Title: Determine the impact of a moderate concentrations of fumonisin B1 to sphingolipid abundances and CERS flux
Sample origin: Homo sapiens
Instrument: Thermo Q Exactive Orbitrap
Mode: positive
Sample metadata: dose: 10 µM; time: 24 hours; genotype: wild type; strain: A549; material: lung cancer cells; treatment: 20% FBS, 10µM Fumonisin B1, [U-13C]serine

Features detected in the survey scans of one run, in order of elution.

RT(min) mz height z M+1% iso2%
12.62 766.539 2.1e5 - - -
12.62 1920.576 2.0e5 - - -
12.62 1339.884 1.5e5 - - -
12.63 1020.348 7.6e5 1 44 -
12.63 833.703 7.3e5 1 45 -
12.63 531.463 6.8e5 - - -
12.63 1936.602 3.6e5 1 89 -
12.63 663.495 3.6e5 - - -
12.63 643.567 2.6e5 - - -
12.63 1941.555 2.2e5 1 86 -
12.63 319.284 1.3e5 - - -
12.64 1295.367 8.7e5 1 101 75
12.64 886.631 7.7e5 1 62 -
12.64 1294.366 6.0e5 - - -
12.64 827.654 3.3e5 1 52 -
12.64 795.635 2.5e5 - - -
12.64 1526.148 2.1e5 - - -
12.64 894.574 1.7e5 - - -
12.64 865.806 1.6e5 - - -
12.65 787.671 1.5e6 - - -
12.65 789.675 1.1e6 1 35 -
12.65 694.708 3.9e5 1 46 -
12.65 614.559 3.3e5 - - -
12.65 798.541 3.2e5 - - -
12.65 699.664 2.3e5 - - -
12.65 1570.211 2.3e5 - - -
12.65 962.913 2.1e5 - - -
12.65 677.682 2.0e5 - - -
12.65 885.812 1.9e5 - - -
12.66 742.576 5.0e5 - - -
12.66 926.820 4.1e5 1 78 -
12.66 825.647 5.0e5 1 37 -
12.66 781.585 4.8e5 - - -
12.66 800.600 1.8e5 - - -
12.67 852.649 8.2e5 1 61 21
12.67 886.691 4.9e5 1 59 -
12.67 820.573 2.6e5 - - -
12.67 1002.850 2.5e5 1 100 -
12.67 935.885 2.1e5 - - -
12.67 864.803 1.9e5 - - -
12.67 799.544 1.6e5 - - -
12.67 612.547 1.5e5 - - -
12.67 511.398 1.4e5 - - -
12.67 734.527 1.3e5 - - -
12.68 610.541 1.4e6 - - -
12.68 615.497 6.9e5 - - -
12.68 793.571 4.7e5 - - -
12.68 576.508 4.3e5 - - -
12.68 563.541 3.1e5 - - -
12.68 778.656 2.9e5 1 75 -
12.68 661.617 1.8e5 - - -
12.68 740.641 1.7e5 - - -
12.68 874.631 1.5e5 - - -
12.69 802.668 6.0e5 - - -
12.69 639.497 1.9e5 - - -
12.70 821.652 1.1e6 - - -
12.70 823.659 5.0e5 - - -
12.70 914.666 4.2e5 1 70 -
12.70 622.606 3.2e5 1 33 -
12.70 532.466 2.4e5 - - -
12.70 602.588 1.5e5 - - -
12.71 575.504 1.1e6 - - -
12.71 620.598 5.1e5 1 43 -
12.71 634.541 4.6e5 1 39 -
12.71 577.481 1.6e5 - - -
12.71 828.580 1.5e5 - - -
12.71 617.515 1.4e5 - - -
12.71 564.544 1.4e5 - - -
12.72 804.592 1.0e6 1 58 55
12.72 786.639 5.4e5 1 43 -
12.72 1152.800 4.1e5 1 78 77
12.72 726.543 4.0e5 1 49 -
12.72 616.500 2.8e5 - - -
12.72 1174.781 2.2e5 1 57 58
12.72 959.885 2.2e5 - - -
12.72 612.182 1.6e5 - - -
12.73 537.489 4.3e5 1 39 -
12.73 853.670 3.2e5 1 48 -
12.73 692.692 2.5e5 1 46 -
12.73 572.526 2.3e5 - - -
12.73 673.650 1.5e5 - - -
12.73 1194.820 1.3e5 - - -
12.73 681.583 1.8e5 1 61 -
12.73 667.531 1.5e5 - - -
12.74 822.603 1.2e6 1 53 -
12.74 684.557 6.9e5 1 45 -
12.74 837.686 4.8e5 1 58 -
12.74 675.666 2.8e5 1 59 -
12.74 689.512 2.5e5 1 50 -
12.74 492.427 1.8e5 - - -
12.74 671.620 1.4e5 - - -
12.75 839.692 5.3e5 - - -
12.75 844.585 2.2e5 1 65 68
12.75 338.342 2.1e5 - - -
12.75 822.655 1.9e5 - - -
12.75 893.675 1.4e5 - - -
12.76 851.663 6.0e5 - - -
12.77 824.613 1.1e6 1 45 -
12.77 826.677 1.1e6 1 69 75
12.77 804.640 9.8e5 - - -
12.77 848.659 9.4e5 1 49 59
12.77 808.668 9.3e5 1 46 -
12.77 708.583 8.8e5 1 38 -
12.77 706.577 8.0e5 1 57 -
12.77 619.567 3.7e5 1 53 -
12.77 696.666 3.4e5 - - -
12.77 912.707 2.5e5 1 79 -
12.77 646.614 2.4e5 1 57 64
12.77 603.608 2.1e5 - - -
12.77 759.725 1.3e5 - - -
12.78 912.647 4.1e5 1 64 -
12.78 778.562 2.6e5 - - -
12.78 899.647 1.5e5 - - -
12.79 622.650 4.8e5 1 55 -
12.79 874.654 3.0e5 1 67 -
12.79 310.311 2.1e5 - - -
12.79 1009.900 2.0e5 - - -
12.79 907.774 1.4e5 - - -
12.79 848.771 1.4e5 - - -
12.80 605.624 8.8e5 1 40 -
12.80 805.643 2.1e5 - - -
12.80 1485.144 1.6e5 1 84 74
12.80 627.606 1.5e5 - - -
12.80 843.658 2.8e5 - - -
12.80 807.664 2.6e5 - - -
12.80 810.638 2.2e5 - - -
12.80 689.645 2.0e5 1 67 -
12.80 697.670 1.9e5 - - -
12.81 369.352 5.1e5 1 35 -
12.81 1460.145 3.4e5 1 86 85
12.81 852.667 2.8e5 - - -
12.81 392.293 1.9e5 - - -
12.82 589.556 1.5e6 1 44 -
12.82 888.328 1.2e6 1 35 -
12.82 660.557 8.2e5 1 46 14
12.82 877.665 6.6e5 1 63 26
12.82 958.882 3.7e5 - - -
12.82 775.544 3.5e5 - - -
12.82 643.530 3.4e5 1 39 -
12.82 752.714 3.1e5 - - -
12.82 665.512 3.0e5 1 55 -
12.82 1484.139 2.1e5 - - -
12.82 910.310 2.0e5 - - -
12.82 768.531 1.9e5 - - -
12.82 503.108 1.5e5 - - -
12.83 905.355 8.5e5 1 30 -
12.83 892.825 2.8e5 - - -
12.83 639.572 2.6e5 1 44 -
12.83 1482.126 1.9e5 - - -
12.83 903.680 1.4e5 - - -
12.84 794.605 1.5e6 1 52 -
12.84 863.635 6.0e5 - - -
12.84 775.605 1.9e5 - - -
12.84 1510.156 1.5e5 1 93 -
12.84 754.693 1.3e5 - - -
12.84 625.520 1.3e5 - - -
12.85 624.502 9.0e5 1 37 -
12.85 802.574 7.5e5 1 57 42
12.85 586.546 4.6e5 - - -
12.85 607.522 2.8e5 - - -
12.85 811.759 1.8e5 - - -
12.85 849.775 1.3e5 - - -
12.86 1194.068 6.8e5 1 79 38
12.86 598.541 4.2e5 1 44 -
12.86 563.504 3.9e5 - - -
12.86 855.696 2.3e5 1 55 -
12.86 940.681 2.2e5 1 60 -
12.86 1189.111 2.1e5 1 81 -
12.86 824.556 1.9e5 - - -
12.86 615.572 1.8e5 - - -
12.86 664.625 1.6e5 - - -
12.86 561.561 1.4e5 - - -
12.86 480.515 7.3e5 1 31 -
12.86 602.567 5.0e5 - - -
12.86 567.529 4.9e5 - - -
12.86 717.677 1.4e5 - - -
12.86 956.866 1.4e5 1 59 -
12.87 784.668 1.2e6 1 52 65
12.87 825.686 7.8e5 1 27 50
12.87 1136.806 6.9e5 1 73 50
12.87 766.657 5.2e5 1 54 60
12.87 1158.787 4.2e5 1 62 56
12.87 641.512 2.3e5 - - -
12.87 847.667 1.6e5 - - -
12.88 890.819 1.1e6 1 65 -
12.88 806.649 6.5e5 1 40 36
12.88 734.599 5.7e5 1 44 -
12.88 636.557 4.3e5 1 45 -
12.88 591.573 3.1e5 1 40 -
12.88 810.756 2.8e5 - - -
12.88 800.645 2.3e5 - - -
12.88 821.587 2.1e5 - - -
12.88 701.622 1.8e5 - - -
12.88 815.554 1.5e5 - - -
12.88 564.508 1.4e5 - - -
12.89 850.630 4.2e5 - - -
12.89 733.596 3.7e5 - - -
12.89 760.622 1.6e5 - - -
12.90 804.593 5.2e5 1 61 -
12.90 783.611 2.4e5 - - -
